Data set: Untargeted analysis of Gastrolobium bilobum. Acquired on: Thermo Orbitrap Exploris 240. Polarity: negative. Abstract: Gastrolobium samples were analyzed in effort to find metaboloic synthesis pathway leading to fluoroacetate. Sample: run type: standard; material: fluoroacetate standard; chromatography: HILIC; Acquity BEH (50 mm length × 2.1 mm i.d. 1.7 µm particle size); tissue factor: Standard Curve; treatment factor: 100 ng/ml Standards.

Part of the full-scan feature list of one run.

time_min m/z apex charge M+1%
2.13 311.0077 2.5e5 - -
2.13 446.9825 1.0e5 - -
2.13 172.9579 1.0e5 - -
2.13 218.9636 7.3e4 - -
2.13 247.9734 7.2e4 - -
2.13 189.0129 4.1e4 - -
2.13 104.0352 3.4e4 - -
2.13 88.0040 3.3e4 - -
2.13 181.0717 2.9e4 - -
2.13 378.9951 1.7e5 - -
2.13 206.9701 9.7e4 - -
2.13 342.9449 8.9e4 - -
2.13 320.9633 6.2e4 - -
2.13 196.9413 6.0e4 - -
2.13 172.0227 5.7e4 - -
2.13 373.0549 4.6e4 - -
2.13 101.9809 3.8e4 - -
2.13 165.0040 3.8e4 - -
2.13 191.0197 3.7e4 - -
2.13 305.0675 3.4e4 - -
2.13 388.9508 2.9e4 - -
2.13 456.9379 2.9e4 - -
2.13 233.9363 2.9e4 - -
2.13 163.9857 2.4e4 - -
2.13 197.9632 2.6e5 - -
2.13 118.9926 1.1e5 - -
2.13 191.0560 3.8e4 - -
2.13 383.9480 3.4e4 - -
2.13 142.9817 3.9e4 - -
2.13 316.9596 2.7e4 - -
2.14 100.9050 4.4e4 - -
2.14 68.9957 5.9e4 - -
2.14 536.8839 4.8e4 - -
2.14 160.0377 4.1e4 - -
2.14 436.8959 2.6e4 - -
2.14 264.9344 7.5e4 - -
2.15 453.9257 3.1e4 - -
2.15 227.0550 4.8e4 - -
2.15 475.8863 4.6e4 - -
2.15 385.9389 3.0e4 - -
